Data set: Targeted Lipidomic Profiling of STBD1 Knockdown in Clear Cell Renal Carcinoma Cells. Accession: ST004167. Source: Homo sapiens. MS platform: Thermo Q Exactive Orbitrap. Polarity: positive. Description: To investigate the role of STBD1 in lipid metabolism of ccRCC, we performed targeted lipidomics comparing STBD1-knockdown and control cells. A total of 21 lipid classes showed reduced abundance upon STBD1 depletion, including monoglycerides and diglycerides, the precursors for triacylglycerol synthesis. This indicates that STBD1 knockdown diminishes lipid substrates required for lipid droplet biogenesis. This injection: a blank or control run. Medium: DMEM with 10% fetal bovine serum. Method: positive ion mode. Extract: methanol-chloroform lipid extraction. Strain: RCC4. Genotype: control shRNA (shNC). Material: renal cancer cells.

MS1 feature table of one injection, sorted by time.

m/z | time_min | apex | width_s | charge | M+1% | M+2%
956.7408 | 12.61 | 2.4e5 | 7 | 1 | 60 | 18
632.6349 | 12.61 | 1.9e5 | 7 | 1 | 44 | -
1064.7212 | 12.61 | 1.3e5 | 7 | 1 | 64 | 16
508.5460 | 12.61 | 9.2e4 | 8 | 1 | 39 | -
1054.6923 | 12.61 | 8.7e4 | 7 | 1 | 76 | 51
650.6456 | 12.61 | 8.4e4 | 7 | 1 | 49 | -
1081.7109 | 12.61 | 2.9e4 | 7 | - | - | -
577.5175 | 12.64 | 3.1e5 | 8 | 1 | 43 | -
663.7129 | 12.64 | 1.0e5 | 8 | - | - | -
656.5962 | 12.64 | 7.4e4 | 7 | - | - | -
603.5328 | 12.66 | 2.0e5 | 10 | 1 | 46 | -
802.6683 | 12.66 | 1.3e5 | 21 | 1 | 58 | 20
776.6533 | 12.66 | 8.2e4 | 23 | 1 | 61 | -
641.5952 | 12.66 | 6.0e4 | 6 | - | - | -
694.4965 | 12.66 | 2.0e4 | 26 | - | - | -
579.5354 | 12.69 | 3.0e5 | 6 | 1 | 32 | -
226.9514 | 12.69 | 2.8e5 | 59 | - | - | -
720.7344 | 12.69 | 1.5e5 | 6 | - | - | -
677.4858 | 12.69 | 1.5e5 | 8 | 1 | 47 | 29
646.6111 | 12.69 | 1.4e5 | 6 | 1 | 36 | -
1138.8193 | 12.69 | 1.2e5 | 6 | 1 | 72 | -
437.1939 | 12.69 | 1.2e5 | 187 | - | - | -
679.5617 | 12.69 | 1.1e5 | 6 | - | - | -
362.9263 | 12.69 | 8.9e4 | 13 | - | - | -
1160.8019 | 12.69 | 7.8e4 | 6 | - | - | -
749.4859 | 12.69 | 7.7e4 | 8 | 1 | 40 | -
755.5023 | 12.69 | 7.7e4 | 6 | - | - | -
352.8976 | 12.69 | 7.0e4 | 15 | - | - | -
1200.0708 | 12.69 | 6.4e4 | 6 | - | - | -
680.4825 | 12.69 | 5.5e4 | 13 | - | - | -
653.5485 | 12.69 | 5.4e4 | 6 | - | - | -
414.8682 | 12.69 | 4.1e4 | 20 | - | - | -
377.3265 | 12.69 | 3.6e4 | 18 | - | - | -
813.6852 | 12.69 | 3.1e4 | 28 | - | - | -
272.9442 | 12.69 | 3.0e4 | 33 | - | - | -
436.4448 | 12.69 | 2.9e4 | 13 | 2 | 49 | -
497.4244 | 12.69 | 2.8e4 | 21 | - | - | -
864.8807 | 12.69 | 2.6e4 | 29 | - | - | -
540.5353 | 12.69 | 2.6e4 | 16 | - | - | -
672.5265 | 12.69 | 2.5e4 | 15 | - | - | -
736.5435 | 12.69 | 2.5e4 | 21 | - | - | -
621.6657 | 12.69 | 2.4e4 | 12 | - | - | -
460.2697 | 12.69 | 2.3e4 | 15 | - | - | -
391.3418 | 12.69 | 2.2e4 | 16 | - | - | -
562.4025 | 12.69 | 2.1e4 | 8 | - | - | -
206.1173 | 12.69 | 1.8e4 | 12 | - | - | -
288.9220 | 12.72 | 2.6e5 | 132 | 1 | 6 | -
874.6544 | 12.72 | 1.5e5 | 15 | 1 | 68 | -
760.6217 | 12.72 | 1.5e5 | 11 | 1 | 44 | -
614.5725 | 12.72 | 1.0e5 | 6 | 1 | 42 | -
841.7167 | 12.72 | 8.0e4 | 10 | 1 | 40 | -
430.9140 | 12.72 | 7.5e4 | 23 | - | - | -
817.4729 | 12.72 | 6.6e4 | 6 | - | - | -
488.3009 | 12.72 | 5.4e4 | 6 | - | - | -
220.9345 | 12.72 | 5.3e4 | 271 | - | - | -
881.4479 | 12.72 | 4.9e4 | 6 | - | - | -
704.5058 | 12.72 | 4.4e4 | 8 | - | - | -
782.6024 | 12.72 | 4.3e4 | 11 | - | - | -
918.6184 | 12.72 | 4.3e4 | 11 | 1 | 58 | -
828.6853 | 12.72 | 4.3e4 | 18 | 1 | 72 | -
428.3850 | 12.72 | 4.0e4 | 13 | - | - | -
745.4739 | 12.72 | 3.9e4 | 6 | - | - | -
629.5490 | 12.72 | 3.4e4 | 13 | 1 | 49 | -
722.5277 | 12.72 | 3.4e4 | 10 | - | - | -
784.6214 | 12.72 | 3.3e4 | 13 | - | - | -
566.8889 | 12.72 | 3.1e4 | 13 | - | - | -
576.4182 | 12.72 | 3.0e4 | 10 | - | - | -
358.3677 | 12.72 | 2.8e4 | 15 | - | - | -
294.9389 | 12.72 | 2.8e4 | 13 | - | - | -
253.1797 | 12.72 | 2.7e4 | 63 | - | - | -
412.8535 | 12.72 | 2.6e4 | 15 | - | - | -
556.8603 | 12.72 | 2.5e4 | 24 | - | - | -
330.3367 | 12.72 | 2.4e4 | 16 | - | - | -
354.8947 | 12.72 | 2.4e4 | 16 | - | - | -
792.8132 | 12.72 | 2.4e4 | 32 | - | - | -
357.2269 | 12.72 | 2.4e4 | 15 | - | - | -
257.1383 | 12.72 | 2.3e4 | 23 | - | - | -
262.2528 | 12.72 | 2.3e4 | 20 | - | - | -
689.6445 | 12.72 | 2.3e4 | 10 | - | - | -
281.1744 | 12.72 | 2.1e4 | 18 | - | - | -
478.8442 | 12.72 | 2.1e4 | 21 | - | - | -
471.4528 | 12.72 | 2.1e4 | 16 | - | - | -
356.2793 | 12.72 | 2.1e4 | 15 | - | - | -
732.5530 | 12.72 | 2.0e4 | 57 | - | - | -
824.6498 | 12.72 | 2.0e4 | 18 | - | - | -
687.4434 | 12.72 | 2.0e4 | 56 | - | - | -
907.2604 | 12.72 | 2.0e4 | 16 | - | - | -
283.2825 | 12.72 | 1.9e4 | 21 | - | - | -
325.2733 | 12.72 | 1.9e4 | 25 | - | - | -
342.8689 | 12.72 | 1.7e4 | 33 | - | - | -
892.4102 | 12.75 | 1.3e5 | 7 | 1 | 38 | -
1242.0830 | 12.75 | 9.3e4 | 8 | 1 | 84 | -
933.4384 | 12.75 | 6.5e4 | 8 | - | - | -
750.4076 | 12.75 | 6.2e4 | 8 | 1 | 57 | -
424.8971 | 12.75 | 5.0e4 | 65 | - | - | -
804.5850 | 12.75 | 2.5e4 | 6 | - | - | -
442.4009 | 12.75 | 2.2e4 | 16 | - | - | -
279.0936 | 12.75 | 2.0e4 | 53 | - | - | -
980.2794 | 12.75 | 1.9e4 | 28 | - | - | -
421.3526 | 12.75 | 1.7e4 | 84 | - | - | -
721.5960 | 12.77 | 8.0e4 | 8 | 1 | 55 | -
896.6370 | 12.77 | 6.3e4 | 15 | 1 | 52 | -
725.3701 | 12.77 | 3.7e4 | 10 | - | - | -
850.6713 | 12.77 | 2.2e4 | 13 | - | - | -
671.5592 | 12.80 | 2.3e5 | 8 | 1 | 53 | 11
661.5174 | 12.80 | 2.2e5 | 6 | 1 | 42 | -
905.6708 | 12.80 | 5.4e4 | 13 | 1 | 66 | -
713.5312 | 12.80 | 4.0e4 | 8 | - | - | -
876.6532 | 12.80 | 3.5e4 | 13 | - | - | -
666.6048 | 12.80 | 2.8e4 | 8 | - | - | -
701.4103 | 12.80 | 2.7e4 | 16 | - | - | -
727.3686 | 12.80 | 2.5e4 | 10 | - | - | -
703.5020 | 12.80 | 2.2e4 | 6 | - | - | -
870.6957 | 12.83 | 2.2e5 | 19 | 1 | 54 | 16
838.6862 | 12.83 | 1.3e5 | 11 | 1 | 31 | -
658.6119 | 12.83 | 9.0e4 | 7 | 1 | 44 | -
848.6939 | 12.83 | 8.8e4 | 8 | 1 | 49 | -
636.6300 | 12.83 | 6.9e4 | 7 | - | - | -
640.5874 | 12.83 | 4.0e4 | 10 | - | - | -
818.6647 | 12.83 | 3.1e4 | 22 | - | - | -
973.6575 | 12.83 | 2.0e4 | 10 | - | - | -
772.2753 | 12.85 | 7.5e4 | 6 | 1 | 78 | 68
892.6781 | 12.85 | 3.2e4 | 22 | 1 | 56 | -
721.5081 | 12.85 | 2.2e4 | 10 | - | - | -
920.7100 | 12.85 | 1.9e4 | 18 | - | - | -
800.6982 | 12.88 | 7.0e4 | 8 | - | - | -
655.6873 | 12.88 | 6.3e4 | 8 | - | - | -
717.6468 | 12.88 | 3.2e4 | 6 | - | - | -
822.6783 | 12.91 | 1.9e5 | 8 | 1 | 51 | 17
866.6616 | 12.91 | 2.6e4 | 26 | 1 | 58 | -
844.6806 | 12.93 | 1.4e5 | 24 | 1 | 57 | -
522.5618 | 12.93 | 2.9e4 | 8 | - | - | -
690.5068 | 12.93 | 2.1e4 | 11 | - | - | -
235.1692 | 12.93 | 1.8e4 | 41 | - | - | -
1318.2347 | 12.96 | 3.6e5 | 6 | 1 | 101 | 43
976.7665 | 12.96 | 3.1e5 | 6 | 1 | 69 | 23
998.7485 | 12.96 | 2.8e5 | 6 | 1 | 58 | 24
749.7498 | 12.96 | 2.5e5 | 6 | 1 | 49 | -
692.6669 | 12.96 | 2.0e5 | 8 | 1 | 62 | -
735.7340 | 12.96 | 1.7e5 | 6 | 1 | 41 | -
839.7191 | 12.96 | 1.0e5 | 6 | - | - | -
820.7033 | 12.96 | 8.8e4 | 6 | - | - | -
652.6587 | 12.96 | 7.3e4 | 10 | 1 | 58 | -
654.6160 | 12.96 | 7.2e4 | 6 | - | - | -
728.5701 | 12.96 | 6.4e4 | 6 | 1 | 50 | -
896.7110 | 12.96 | 6.3e4 | 27 | 1 | 48 | 32
738.5984 | 12.96 | 5.4e4 | 6 | - | - | -
647.6460 | 12.96 | 4.7e4 | 6 | - | - | -
732.6482 | 12.96 | 3.8e4 | 8 | - | - | -
773.6547 | 12.96 | 3.1e4 | 6 | - | - | -
894.6919 | 12.96 | 2.0e4 | 16 | - | - | -
232.1155 | 12.96 | 2.0e4 | 19 | - | - | -
706.6827 | 12.99 | 1.2e5 | 8 | - | - | -
252.2322 | 12.99 | 2.5e4 | 43 | - | - | -
706.6040 | 12.99 | 2.4e4 | 10 | - | - | -
568.5670 | 12.99 | 2.1e4 | 41 | - | - | -
659.5143 | 12.99 | 2.0e4 | 19 | - | - | -
327.2165 | 12.99 | 2.0e4 | 71 | - | - | -
686.5553 | 12.99 | 1.9e4 | 37 | - | - | -
296.2303 | 12.99 | 1.9e4 | 21 | - | - | -
363.3107 | 12.99 | 1.8e4 | 38 | - | - | -
300.2534 | 12.99 | 1.8e4 | 42 | - | - | -
828.6483 | 13.02 | 2.1e5 | 10 | 1 | 52 | 16
1292.2187 | 13.02 | 1.6e5 | 6 | - | - | -
745.7661 | 13.02 | 5.3e4 | 11 | 1 | 75 | -
459.2492 | 13.02 | 4.1e4 | 13 | - | - | -
226.1801 | 13.02 | 3.5e4 | 38 | - | - | -
344.2280 | 13.02 | 2.7e4 | 14 | - | - | -
269.1747 | 13.02 | 2.0e4 | 39 | - | - | -
261.2213 | 13.02 | 1.9e4 | 54 | - | - | -
425.3663 | 13.02 | 1.7e4 | 14 | - | - | -
902.6670 | 13.04 | 2.6e5 | 8 | 1 | 48 | -
892.6383 | 13.04 | 1.8e5 | 8 | 1 | 63 | -
651.6472 | 13.04 | 1.5e5 | 8 | - | - | -
660.5695 | 13.04 | 1.2e5 | 8 | 1 | 43 | -
1648.3755 | 13.04 | 1.2e5 | 6 | - | - | -
896.6496 | 13.04 | 9.6e4 | 6 | - | - | -
666.6511 | 13.04 | 9.6e4 | 6 | - | - | -
723.7340 | 13.04 | 8.2e4 | 6 | - | - | -
1038.6419 | 13.04 | 6.6e4 | 8 | - | - | -
473.2651 | 13.04 | 6.3e4 | 13 | 1 | 26 | -
872.6119 | 13.04 | 3.9e4 | 8 | 1 | 43 | -
614.6239 | 13.04 | 3.8e4 | 6 | - | - | -
264.2686 | 13.04 | 3.4e4 | 10 | - | - | -
914.8211 | 13.04 | 3.3e4 | 6 | - | - | -
705.6006 | 13.04 | 3.2e4 | 14 | - | - | -
270.2427 | 13.04 | 3.0e4 | 68 | - | - | -
262.1802 | 13.04 | 2.6e4 | 29 | - | - | -
503.3200 | 13.04 | 2.5e4 | 8 | - | - | -
534.5615 | 13.04 | 2.5e4 | 13 | - | - | -
685.2043 | 13.04 | 2.5e4 | 42 | - | - | -
442.4007 | 13.04 | 2.1e4 | 8 | - | - | -
562.4023 | 13.04 | 2.0e4 | 6 | - | - | -
388.2542 | 13.04 | 1.9e4 | 16 | - | - | -
555.5914 | 13.04 | 1.9e4 | 91 | - | - | -
502.3745 | 13.04 | 1.8e4 | 67 | - | - | -
485.4681 | 13.04 | 1.7e4 | 19 | - | - | -
802.6330 | 13.07 | 3.1e5 | 8 | 1 | 58 | 18
696.6274 | 13.07 | 1.2e5 | 8 | 1 | 41 | -
824.6147 | 13.07 | 8.9e4 | 10 | 1 | 38 | -
